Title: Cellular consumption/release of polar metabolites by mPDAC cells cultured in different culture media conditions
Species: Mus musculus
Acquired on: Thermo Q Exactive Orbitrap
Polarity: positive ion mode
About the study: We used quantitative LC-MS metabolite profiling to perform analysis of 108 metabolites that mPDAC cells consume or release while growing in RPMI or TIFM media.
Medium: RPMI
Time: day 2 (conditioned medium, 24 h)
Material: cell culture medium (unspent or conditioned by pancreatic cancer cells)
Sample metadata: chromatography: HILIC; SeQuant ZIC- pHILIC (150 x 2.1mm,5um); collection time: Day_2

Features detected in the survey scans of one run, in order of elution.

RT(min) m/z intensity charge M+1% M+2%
8.03 160.097 1.9e5 - - -
8.03 117.451 1.9e5 - - -
8.03 340.979 1.9e5 - - -
8.03 168.776 1.9e5 - - -
8.03 73.075 1.8e5 - - -
8.03 111.360 1.8e5 - - -
8.03 165.625 1.8e5 - - -
8.03 221.039 1.8e5 - - -
8.03 312.403 1.7e5 - - -
8.03 192.273 1.7e5 - - -
8.03 287.220 1.7e5 - - -
8.03 103.912 1.7e5 - - -
8.03 94.785 1.6e5 - - -
8.03 211.764 1.6e5 - - -
8.03 224.281 1.6e5 - - -
8.03 73.610 1.6e5 - - -
8.03 411.563 1.5e5 - - -
8.03 98.793 1.5e5 - - -
8.03 206.143 1.5e5 - - -
8.03 104.427 1.5e5 - - -
8.03 98.952 1.5e5 - - -
8.03 81.207 1.5e5 - - -
8.03 138.039 1.5e5 - - -
8.03 162.562 1.5e5 - - -
8.03 158.611 1.4e5 - - -
8.03 98.813 1.4e5 - - -
8.03 96.145 1.4e5 - - -
8.03 184.731 1.4e5 - - -
8.03 99.431 1.4e5 - - -
8.03 384.008 1.3e5 - - -
8.03 87.603 1.3e5 - - -
8.03 173.116 1.3e5 - - -
8.03 82.284 1.3e5 - - -
8.03 85.176 1.2e5 - - -
8.03 89.217 1.1e5 - - -
8.03 85.199 1.1e5 - - -
8.03 74.540 1.1e5 - - -
8.03 72.399 1.1e5 - - -
8.03 74.200 1.1e5 - - -
8.03 74.234 1.1e5 - - -
8.05 332.176 5.0e5 - - -
8.05 662.507 2.7e5 - - -
8.05 144.157 2.4e5 - - -
8.05 143.082 2.3e5 - - -
8.05 149.337 1.9e5 - - -
8.05 85.204 1.9e5 - - -
8.05 256.782 1.9e5 - - -
8.05 159.469 1.8e5 - - -
8.05 301.951 1.8e5 - - -
8.05 74.852 1.7e5 - - -
8.05 133.073 1.7e5 - - -
8.05 71.073 1.5e5 - - -
8.05 237.908 1.5e5 - - -
8.05 102.889 1.5e5 - - -
8.05 245.195 1.5e5 - - -
8.05 227.562 1.5e5 - - -
8.05 79.115 1.4e5 - - -
8.05 608.141 1.4e5 - - -
8.05 93.455 1.4e5 - - -
8.05 201.666 1.4e5 - - -
8.05 97.533 1.3e5 - - -
8.05 88.797 1.3e5 - - -
8.05 111.505 1.3e5 - - -
8.05 78.100 1.3e5 - - -
8.05 88.810 1.3e5 - - -
8.05 98.002 1.3e5 - - -
8.05 74.215 1.2e5 - - -
8.05 74.229 1.1e5 - - -
8.07 159.525 5.0e5 - - -
8.07 306.031 3.2e5 - - -
8.07 85.206 1.9e5 - - -
8.07 340.639 1.8e5 - - -
8.07 264.963 1.7e5 - - -
8.07 753.797 1.5e5 - - -
8.07 235.148 1.5e5 - - -
8.07 85.210 1.4e5 - - -
8.07 84.881 1.3e5 - - -
8.07 82.647 1.1e5 - - -
8.09 121.095 5.7e5 - - -
8.09 287.153 3.8e5 - - -
8.09 335.039 3.0e5 - - -
8.09 753.784 2.4e5 - - -
8.09 90.092 1.9e5 - - -
8.09 261.018 1.6e5 - - -
8.09 86.420 1.3e5 - - -
8.09 75.486 1.2e5 - - -
8.09 341.049 1.2e5 - - -
8.11 437.232 4.0e5 - - -
8.11 423.124 3.0e5 - - -
8.11 189.124 2.8e5 - - -
8.11 424.009 2.1e5 - - -
8.11 471.102 1.4e5 - - -
8.11 306.182 1.1e5 - - -
8.11 85.197 9.8e4 - - -
8.13 443.245 5.2e5 - - -
8.13 148.097 3.8e5 - - -
8.13 343.147 3.5e5 - - -
8.13 238.181 1.7e5 - - -
8.13 85.261 1.4e5 - - -
8.13 206.214 1.4e5 - - -
8.13 340.966 1.3e5 - - -
8.13 98.809 9.7e4 - - -
8.15 556.234 5.3e5 - - -
8.15 367.129 5.0e5 - - -
8.15 166.108 3.5e5 - - -
8.15 305.154 3.0e5 - - -
8.15 226.046 2.7e5 - - -
8.15 614.190 2.4e5 - - -
8.15 366.187 2.3e5 - - -
8.15 400.245 2.0e5 - - -
8.15 186.096 1.7e5 - - -
8.15 666.306 1.7e5 - - -
8.15 167.121 1.4e5 - - -
8.15 163.108 1.3e5 - - -
8.15 526.192 1.3e5 - - -
8.15 366.132 1.3e5 - - -
8.15 150.059 1.2e5 - - -
8.15 384.585 1.1e5 - - -
8.15 301.947 9.4e4 - - -
8.15 130.864 9.1e4 - - -
8.17 258.052 3.5e5 - - -
8.17 503.242 3.2e5 - - -
8.17 675.288 3.0e5 - - -
8.17 342.195 2.2e5 - - -
8.17 391.163 2.2e5 - - -
8.17 313.177 1.9e5 - - -
8.17 674.290 1.8e5 - - -
8.17 227.133 1.7e5 - - -
8.17 219.133 1.7e5 - - -
8.17 150.113 1.5e5 - - -
8.17 162.077 1.4e5 - - -
8.17 300.023 8.8e4 - - -
8.17 586.867 8.8e4 - - -
8.17 205.904 7.8e4 - - -
8.19 122.072 5.9e5 - - -
8.19 322.168 5.5e5 - - -
8.19 667.303 4.0e5 - - -
8.19 182.073 3.9e5 - - -
8.19 505.263 3.6e5 - - -
8.19 137.083 2.6e5 - - -
8.19 360.124 2.6e5 - - -
8.19 275.104 2.3e5 - - -
8.19 271.142 1.8e5 - - -
8.19 603.162 1.4e5 - - -
8.19 262.067 1.4e5 - - -
8.19 159.586 1.3e5 - - -
8.19 177.117 1.1e5 - - -
8.19 144.103 1.0e5 - - -
8.21 278.097 4.6e5 - - -
8.21 140.082 4.0e5 - - -
8.21 426.227 3.5e5 - - -
8.21 443.168 3.5e5 - - -
8.21 448.124 3.4e5 - - -
8.21 170.093 2.5e5 - - -
8.21 273.091 2.3e5 - - -
8.21 183.078 1.9e5 - - -
8.21 216.067 1.8e5 - - -
8.21 164.101 1.8e5 - - -
8.21 104.061 1.8e5 - - -
8.21 181.109 1.7e5 - - -
8.21 302.148 1.6e5 - - -
8.21 148.048 1.5e5 - - -
8.21 338.191 1.4e5 - - -
8.21 118.065 1.3e5 - - -
8.21 526.102 1.3e5 - - -
8.21 290.270 1.3e5 - - -
8.21 353.125 1.2e5 - - -
8.21 608.213 1.1e5 - - -
8.21 285.049 1.1e5 - - -
8.21 405.200 1.1e5 - - -
8.21 383.218 1.0e5 - - -
8.21 80.392 9.8e4 - - -
8.21 512.223 9.7e4 - - -
8.21 365.191 9.3e4 - - -
8.21 74.215 8.1e4 - - -
8.21 363.026 5.7e4 - - -
8.23 283.053 5.2e5 - - -
8.23 250.052 3.0e5 - - -
8.23 527.098 2.9e5 - - -
8.23 193.095 2.1e5 - - -
8.23 206.082 2.1e5 - - -
8.23 163.098 1.8e5 - - -
8.23 112.087 1.5e5 - - -
8.24 291.169 6.1e5 - - -
8.24 337.160 3.5e5 - - -
8.24 119.049 2.6e5 - - -
8.24 393.170 2.6e5 - - -
8.24 180.083 2.0e5 - - -
8.24 229.200 1.3e5 - - -
8.26 362.026 5.3e5 - - -
8.26 305.177 4.4e5 - - -
8.26 212.085 2.7e5 - - -
8.26 205.128 1.8e5 - - -
8.26 357.071 1.4e5 - - -
8.26 137.060 1.1e5 - - -
8.26 182.058 8.6e4 - - -
8.26 198.124 6.2e4 - - -
8.28 261.122 5.8e5 - - -
8.28 433.242 1.2e5 - - -
8.28 180.102 8.1e4 - - -
8.28 130.984 6.8e4 - - -
8.28 400.739 5.9e4 - - -
8.28 423.998 5.3e4 - - -
8.30 182.074 2.8e5 - - -
8.30 212.106 1.8e5 - - -
8.30 288.204 1.4e5 - - -
8.30 226.181 1.1e5 - - -
8.30 438.380 8.3e4 - - -
8.30 252.156 6.7e4 - - -
8.30 140.119 5.4e4 - - -
8.30 221.114 4.8e4 - - -
8.32 267.119 3.2e5 - - -
8.32 315.159 3.2e5 - - -
8.32 260.197 1.0e5 - - -
8.32 224.129 9.1e4 - - -
8.32 228.124 7.6e4 - - -
8.32 394.353 6.3e4 - - -
8.32 89.079 6.3e4 - - -
8.32 166.087 5.8e4 - - -
8.32 245.195 5.0e4 - - -
8.34 250.140 2.5e5 - - -
8.34 249.137 1.6e5 - - -
8.34 262.125 1.1e5 - - -
8.34 177.070 8.7e4 - - -
8.34 212.129 8.2e4 - - -
8.34 161.097 8.1e4 - - -
8.34 130.060 7.8e4 - - -
8.34 159.466 6.9e4 - - -
8.34 197.054 6.9e4 - - -
8.34 216.124 6.1e4 - - -
8.34 204.124 5.7e4 - - -
8.36 100.112 1.1e5 - - -
8.36 168.124 7.0e4 - - -
8.36 234.134 6.3e4 - - -
8.36 212.113 6.2e4 - - -
8.36 553.838 5.1e4 - - -
8.36 337.172 5.0e4 - - -
8.36 106.972 5.0e4 - - -
8.38 342.203 1.1e5 - - -
8.38 447.279 6.5e4 - - -
8.38 204.087 6.0e4 - - -
8.42 226.141 1.2e5 - - -
8.42 230.125 9.0e4 - - -
8.42 150.059 8.7e4 - - -
8.42 181.100 6.6e4 - - -
8.42 210.088 6.3e4 - - -
8.42 224.134 5.3e4 - - -
8.42 232.119 5.2e4 - - -
8.42 228.233 4.6e4 - - -
8.44 391.962 5.0e4 - - -
8.46 169.137 6.2e5 - - -
8.46 264.167 5.5e4 - - -
8.46 220.122 5.2e4 - - -
8.46 292.153 5.1e4 - - -
8.46 330.203 4.8e4 - - -
8.46 360.324 4.5e4 - - -
8.48 384.158 2.5e5 - - -
8.48 282.119 1.1e5 - - -
8.48 144.928 5.9e4 - - -
8.48 171.121 5.7e4 - - -
8.48 242.159 5.2e4 - - -
8.48 103.956 5.1e4 - - -
8.48 638.087 4.9e4 - - -
8.48 168.133 4.7e4 - - -
8.50 146.118 7.9e4 - - -
8.50 279.102 7.1e4 - - -
8.50 237.137 6.2e4 - - -
8.50 215.103 5.8e4 - - -
8.50 300.202 5.2e4 - - -
8.50 352.322 4.4e4 - - -
8.50 145.986 4.3e4 - - -
8.52 226.083 1.4e5 - - -
8.52 233.114 1.1e5 - - -
8.52 266.101 7.4e4 - - -
8.52 196.119 7.0e4 - - -
8.52 225.099 6.0e4 - - -
8.52 147.081 4.9e4 - - -
8.54 229.094 6.3e4 - - -
8.54 141.079 4.7e4 - - -
8.56 223.157 3.6e5 - - -
8.56 322.911 1.1e5 - - -
8.56 251.076 5.8e4 - - -
8.56 299.157 4.6e4 - - -
8.58 240.176 1.4e5 - - -
8.58 294.119 6.6e4 - - -
8.58 244.080 5.8e4 - - -
8.58 172.153 5.1e4 - - -
8.58 385.130 4.4e4 - - -
8.58 227.140 4.4e4 - - -
8.60 950.711 6.1e4 - - -
8.60 401.172 6.0e4 - - -
8.60 284.136 5.9e4 - - -
8.60 168.097 4.9e4 - - -
8.62 175.108 1.8e5 - - -
8.62 173.093 1.7e5 - - -
8.62 318.130 1.3e5 - - -
8.62 163.054 1.1e5 - - -
8.62 74.060 6.5e4 - - -
8.62 182.048 4.8e4 - - -
8.65 182.132 1.2e5 - - -
8.65 176.092 1.2e5 - - -
8.65 147.023 1.1e5 - - -
8.65 398.173 1.0e5 - - -
8.65 950.936 1.0e5 - - -
8.65 310.096 9.9e4 - - -
8.65 950.824 7.7e4 - - -
8.65 200.129 6.3e4 - - -
8.65 234.918 6.1e4 - - -
8.65 208.134 5.7e4 - - -
8.65 274.188 5.6e4 - - -
8.65 169.098 5.1e4 - - -
8.65 253.160 4.8e4 - - -
8.67 180.116 3.3e5 - - -
8.67 295.173 2.2e5 - - -
8.67 330.171 1.6e5 - - -
8.67 292.086 6.8e4 - - -
8.67 157.170 6.6e4 - - -
8.67 186.650 6.2e4 - - -
8.67 192.087 5.8e4 - - -
8.67 131.082 4.9e4 - - -
8.67 422.870 4.7e4 - - -
8.67 153.041 4.5e4 - - -
8.69 203.053 3.3e5 - - -
8.69 372.292 2.4e5 - - -
8.69 172.070 1.4e5 - - -
8.69 228.099 9.3e4 - - -
8.69 285.225 9.0e4 - - -
8.69 114.092 5.5e4 - - -
8.69 122.820 4.4e4 - - -
8.71 170.067 6.3e5 - - -
8.71 149.027 3.4e5 - - -
8.71 188.036 2.2e5 - - -
8.71 261.139 1.2e5 - - -
8.71 238.072 1.0e5 - - -
8.71 348.179 9.9e4 - - -
8.71 256.082 9.2e4 - - -
8.71 255.147 5.8e4 - - -
8.71 211.170 4.7e4 - - -
8.71 243.128 4.6e4 - - -
8.71 399.892 4.5e4 - - -
8.71 337.173 4.3e4 - - -
8.73 252.140 1.8e5 - - -
8.73 243.109 1.5e5 - - -
8.73 171.065 1.4e5 - - -
8.73 395.167 7.0e4 - - -
8.73 215.034 7.0e4 - - -
8.73 76.031 6.8e4 - - -
8.73 951.046 6.5e4 - - -
8.73 149.111 6.0e4 - - -
8.73 227.133 4.7e4 - - -
8.73 951.157 4.7e4 - - -
8.73 156.040 4.6e4 - - -
8.73 142.123 4.4e4 - - -
8.75 356.372 8.1e4 - - -
8.75 292.103 5.9e4 - - -
8.75 79.990 5.0e4 - - -
8.75 352.322 4.5e4 - - -
8.75 212.165 4.4e4 - - -
8.77 86.060 3.4e5 - - -
8.77 299.204 6.5e4 - - -
8.79 168.946 7.3e4 - - -
8.79 319.172 5.7e4 - - -
8.79 231.125 5.6e4 - - -
8.79 243.135 4.9e4 - - -
8.81 128.954 4.6e5 - - -
8.81 146.082 2.9e5 - - -
8.81 145.098 1.9e5 - - -
8.81 180.087 1.5e5 - - -
8.81 234.118 1.3e5 - - -
8.81 104.075 1.1e5 - - -
8.81 122.027 7.3e4 - - -
8.81 146.093 5.4e4 - - -
8.81 316.189 4.8e4 - - -
8.81 401.888 4.7e4 - - -
8.81 104.081 4.4e4 - - -
8.83 156.077 4.5e5 1 8 -
8.83 217.111 1.3e5 - - -
8.83 229.130 8.5e4 - - -
8.83 189.088 8.1e4 - - -
8.85 168.077 4.7e5 - - -
8.85 300.260 1.7e5 - - -
8.85 162.097 1.4e5 - - -
8.85 150.634 1.3e5 - - -
8.85 104.067 1.2e5 - - -
8.85 164.092 1.2e5 - - -
8.85 211.130 1.1e5 - - -
8.85 280.154 8.6e4 - - -
8.85 220.134 7.6e4 - - -
8.85 180.045 7.0e4 - - -
8.85 266.127 6.8e4 - - -
8.85 291.120 5.5e4 - - -
8.85 203.103 5.5e4 - - -
8.85 192.144 5.1e4 - - -
8.85 181.134 4.6e4 - - -
8.87 289.153 3.7e5 - - -
8.87 136.043 2.3e5 - - -
8.87 400.888 1.6e5 - - -
8.87 279.120 6.3e4 - - -
8.87 198.190 5.9e4 - - -
8.87 522.873 5.5e4 - - -
